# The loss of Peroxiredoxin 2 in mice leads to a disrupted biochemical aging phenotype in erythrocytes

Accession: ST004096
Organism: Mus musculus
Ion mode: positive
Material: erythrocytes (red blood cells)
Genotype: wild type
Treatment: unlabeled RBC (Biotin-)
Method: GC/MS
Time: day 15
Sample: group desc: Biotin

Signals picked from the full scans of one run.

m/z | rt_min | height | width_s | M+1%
146.0 | 16.01 | 8.9e4 | 2 | -
118.8 | 16.02 | 8.4e4 | 3 | -
81.2 | 16.02 | 7.0e4 | 1 | -
132.2 | 16.02 | 6.9e4 | 2 | -
221.2 | 16.02 | 2.6e5 | 2 | -
249.1 | 16.02 | 1.1e5 | 4 | -
415.1 | 16.02 | 1.0e5 | 1 | -
266.5 | 16.03 | 1.2e5 | 3 | -
131.0 | 16.03 | 1.0e5 | 1 | -
55.1 | 16.03 | 6.6e4 | 1 | -
145.5 | 16.03 | 6.0e4 | 5 | -
195.1 | 16.04 | 5.9e4 | 3 | -
210.0 | 16.04 | 9.7e4 | 1 | -
279.0 | 16.04 | 6.2e4 | 3 | -
146.4 | 16.05 | 2.1e5 | 4 | -
295.2 | 16.05 | 6.8e4 | 3 | -
87.1 | 16.06 | 7.5e4 | 1 | -
71.1 | 16.06 | 6.0e4 | 1 | -
134.3 | 16.06 | 5.9e4 | 4 | -
355.1 | 16.06 | 1.5e5 | 2 | -
149.1 | 16.06 | 8.0e4 | 2 | -
204.7 | 16.07 | 1.1e5 | 5 | -
429.1 | 16.07 | 1.8e5 | 2 | -
415.2 | 16.07 | 8.1e4 | 2 | -
55.1 | 16.08 | 7.3e4 | 4 | -
163.0 | 16.08 | 8.3e4 | 3 | -
219.1 | 16.08 | 6.6e4 | 3 | -
190.1 | 16.08 | 6.2e4 | 3 | -
326.0 | 16.09 | 6.7e4 | 2 | -
96.3 | 16.10 | 1.8e5 | 1 | -
221.6 | 16.10 | 6.3e4 | 1 | -
119.0 | 16.10 | 8.6e4 | 2 | -
135.1 | 16.11 | 1.1e5 | 7 | -
357.2 | 16.11 | 5.8e4 | 2 | -
324.8 | 16.11 | 1.3e5 | 4 | -
265.1 | 16.12 | 1.2e5 | 12 | -
96.9 | 16.12 | 7.2e4 | 2 | -
431.2 | 16.12 | 6.9e4 | 2 | 31
415.2 | 16.13 | 1.0e5 | 1 | -
340.3 | 16.13 | 9.0e4 | 3 | -
